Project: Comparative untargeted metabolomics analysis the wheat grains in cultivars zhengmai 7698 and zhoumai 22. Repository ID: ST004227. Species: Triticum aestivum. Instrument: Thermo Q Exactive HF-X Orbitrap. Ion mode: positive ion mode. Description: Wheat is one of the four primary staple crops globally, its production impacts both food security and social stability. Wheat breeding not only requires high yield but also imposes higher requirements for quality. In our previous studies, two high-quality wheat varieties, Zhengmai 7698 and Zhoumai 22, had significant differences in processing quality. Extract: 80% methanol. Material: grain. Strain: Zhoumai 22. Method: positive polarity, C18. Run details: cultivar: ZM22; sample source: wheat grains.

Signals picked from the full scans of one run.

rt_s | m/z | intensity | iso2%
522 | 293.2085 | 1.7e7 | -
522 | 439.2542 | 5.1e6 | -
522 | 591.4983 | 4.7e6 | -
522 | 765.3871 | 4.3e6 | -
523 | 481.3288 | 1.1e7 | -
523 | 286.3103 | 1.1e7 | -
523 | 395.2903 | 5.1e6 | -
523 | 315.1907 | 4.4e6 | -
523 | 459.3465 | 3.8e6 | -
523 | 443.2046 | 8.9e6 | -
524 | 258.6235 | 4.7e6 | -
524 | 528.3059 | 4.5e6 | -
525 | 522.2567 | 2.5e7 | -
525 | 544.2643 | 6.9e6 | -
525 | 455.2165 | 6.5e6 | -
525 | 457.2329 | 5.4e6 | -
525 | 868.5350 | 5.2e6 | -
525 | 516.2392 | 4.3e6 | -
525 | 325.2347 | 1.5e7 | -
525 | 631.4908 | 8.8e6 | -
525 | 876.5601 | 6.1e6 | -
525 | 295.2243 | 5.7e6 | -
525 | 425.2892 | 4.5e6 | -
525 | 590.2437 | 3.8e6 | -
525 | 451.3181 | 3.7e6 | -
526 | 411.7694 | 2.1e7 | -
526 | 411.2864 | 8.2e6 | -
526 | 513.3021 | 4.0e6 | -
527 | 791.4810 | 4.7e6 | -
527 | 461.2874 | 4.2e6 | -
527 | 309.2398 | 1.6e7 | -
527 | 343.2219 | 1.2e7 | -
527 | 353.2682 | 1.1e7 | -
527 | 300.2209 | 6.7e6 | -
527 | 505.2533 | 4.0e6 | -
527 | 437.2203 | 3.8e6 | -
528 | 352.2453 | 5.0e6 | -
528 | 194.1151 | 4.3e6 | -
528 | 795.6136 | 1.2e7 | -
528 | 487.2308 | 9.2e6 | -
529 | 677.3713 | 2.7e7 | 10
529 | 368.2769 | 1.7e7 | -
529 | 278.1456 | 1.6e7 | -
529 | 499.3252 | 9.2e6 | -
529 | 607.3062 | 8.8e6 | -
529 | 601.2890 | 8.8e6 | -
529 | 555.2925 | 5.6e6 | -
529 | 623.2715 | 4.0e6 | -
529 | 300.2133 | 3.8e6 | -
530 | 337.2347 | 1.1e7 | -
530 | 481.3648 | 4.0e6 | -
531 | 794.6108 | 2.2e7 | -
531 | 513.3190 | 2.0e7 | -
531 | 362.2000 | 1.8e7 | -
531 | 243.2108 | 9.3e6 | -
531 | 344.2559 | 6.1e6 | -
531 | 111.0208 | 4.3e6 | -
531 | 942.5413 | 3.8e6 | -
531 | 463.3181 | 1.2e7 | -
531 | 441.3359 | 7.1e6 | -
531 | 467.3500 | 6.5e6 | -
531 | 531.2566 | 6.2e6 | -
531 | 504.3058 | 5.8e6 | -
531 | 316.2036 | 5.5e6 | -
531 | 362.9261 | 4.6e6 | -
531 | 413.3023 | 4.5e6 | -
531 | 462.2586 | 3.8e6 | -
532 | 158.9641 | 9.0e6 | -
532 | 385.2922 | 7.3e6 | -
532 | 430.9136 | 6.2e6 | -
532 | 399.2501 | 4.6e6 | -
532 | 368.2171 | 3.8e6 | -
532 | 553.2978 | 2.1e7 | -
532 | 613.4070 | 2.0e7 | -
532 | 429.3186 | 1.1e7 | -
532 | 262.2246 | 7.3e6 | -
532 | 575.2818 | 6.7e6 | -
532 | 483.3446 | 5.5e6 | -
533 | 348.2871 | 2.1e7 | -
533 | 347.2554 | 4.5e6 | -
534 | 288.2296 | 1.8e7 | -
534 | 553.2563 | 1.4e7 | -
534 | 461.3023 | 7.6e6 | -
534 | 393.2218 | 6.6e6 | -
534 | 406.1872 | 5.2e6 | -
534 | 413.2656 | 4.2e6 | -
535 | 387.2052 | 1.9e7 | -
535 | 303.2524 | 6.5e6 | -
535 | 370.2263 | 5.7e6 | -
535 | 255.2449 | 4.7e6 | -
535 | 443.3515 | 4.1e6 | -
535 | 494.3238 | 2.6e7 | -
535 | 285.2422 | 1.7e7 | -
535 | 344.2169 | 1.2e7 | -
535 | 198.1853 | 7.2e6 | -
535 | 320.2559 | 6.5e6 | -
535 | 170.1539 | 5.4e6 | -
535 | 578.4755 | 5.3e6 | -
535 | 273.2215 | 5.2e6 | -
535 | 266.2477 | 5.1e6 | -
535 | 156.1383 | 4.7e6 | -
535 | 135.1168 | 4.7e6 | -
535 | 212.2010 | 4.6e6 | -
535 | 354.2494 | 4.5e6 | -
535 | 128.1070 | 4.4e6 | -
535 | 538.3890 | 4.1e6 | -
535 | 289.2327 | 4.1e6 | -
535 | 121.1012 | 3.8e6 | -
536 | 529.4701 | 2.9e7 | -
536 | 507.4882 | 2.3e7 | -
536 | 184.1697 | 7.1e6 | -
536 | 317.1787 | 6.7e6 | -
536 | 443.2377 | 6.0e6 | -
536 | 406.2669 | 5.0e6 | -
536 | 149.1325 | 4.8e6 | -
536 | 349.2712 | 4.4e6 | -
536 | 746.2827 | 4.3e6 | -
536 | 370.2948 | 3.9e6 | -
536 | 672.2793 | 3.7e6 | -
537 | 277.2146 | 2.3e7 | -
537 | 604.2917 | 1.7e7 | -
537 | 437.2208 | 1.3e7 | 39
537 | 1301.9015 | 1.1e7 | 90
537 | 104.1073 | 9.3e6 | -
537 | 518.2901 | 8.2e6 | -
537 | 740.5185 | 7.0e6 | -
537 | 1041.5881 | 6.8e6 | -
537 | 673.4355 | 6.8e6 | -
537 | 529.2800 | 5.5e6 | -
537 | 385.2436 | 5.4e6 | -
537 | 999.5401 | 4.6e6 | -
537 | 1303.8194 | 4.4e6 | 65
537 | 1039.6709 | 4.2e6 | -
537 | 649.4043 | 4.2e6 | -
537 | 455.7773 | 4.2e6 | -
537 | 641.2668 | 4.0e6 | -
537 | 421.2432 | 3.8e6 | -
537 | 590.2441 | 1.3e7 | -
537 | 460.2817 | 1.2e7 | -
537 | 658.2308 | 1.0e7 | -
537 | 473.1972 | 8.9e6 | -
537 | 678.2969 | 8.5e6 | -
537 | 619.2848 | 7.7e6 | -
537 | 1019.6070 | 6.6e6 | -
537 | 487.2129 | 5.7e6 | -
537 | 558.2958 | 5.3e6 | -
537 | 1281.8384 | 5.0e6 | 87
537 | 650.4098 | 4.9e6 | -
537 | 497.2660 | 4.7e6 | -
537 | 977.5603 | 4.5e6 | -
537 | 392.3133 | 4.2e6 | -
537 | 740.2664 | 4.2e6 | -
538 | 258.6234 | 1.5e7 | -
538 | 955.5797 | 4.9e6 | -
538 | 1016.6045 | 5.0e6 | -
539 | 374.3027 | 2.2e7 | -
539 | 516.7884 | 7.5e6 | -
539 | 537.8122 | 7.0e6 | -
539 | 670.4310 | 6.6e6 | -
539 | 1058.6501 | 6.6e6 | -
539 | 546.3203 | 4.6e6 | -
539 | 544.2641 | 2.9e7 | -
539 | 522.2817 | 2.0e7 | -
539 | 1055.6483 | 1.1e7 | -
539 | 347.1720 | 6.6e6 | -
539 | 566.2467 | 6.5e6 | -
539 | 884.5251 | 4.3e6 | -
540 | 607.3060 | 2.6e7 | -
540 | 245.2263 | 2.5e7 | -
540 | 1320.8805 | 1.7e7 | 85
540 | 514.2900 | 1.7e7 | -
540 | 492.3081 | 1.7e7 | -
540 | 555.2930 | 1.6e7 | -
540 | 534.3632 | 1.4e7 | -
540 | 536.3102 | 1.1e7 | -
540 | 499.3254 | 8.4e6 | -
540 | 404.7655 | 8.1e6 | -
540 | 605.4230 | 5.7e6 | -
540 | 1038.5841 | 5.1e6 | -
541 | 601.2888 | 2.4e7 | -
541 | 376.3184 | 2.4e7 | -
541 | 623.2709 | 1.0e7 | -
541 | 561.3012 | 9.4e6 | -
541 | 668.9267 | 8.3e6 | -
541 | 561.3972 | 6.4e6 | -
541 | 645.2529 | 4.2e6 | -
541 | 745.3583 | 3.9e6 | -
541 | 242.2478 | 1.8e7 | -
541 | 517.3706 | 6.9e6 | -
541 | 319.2243 | 5.5e6 | -
541 | 577.5185 | 4.2e6 | -
541 | 679.9169 | 3.8e6 | -
541 | 553.4703 | 3.8e6 | -
542 | 363.2502 | 1.2e7 | -
542 | 473.3443 | 8.9e6 | -
542 | 264.2297 | 8.5e6 | -
542 | 467.2973 | 8.0e6 | -
542 | 393.2725 | 6.7e6 | -
542 | 591.2467 | 4.4e6 | -
542 | 221.6269 | 3.8e6 | -
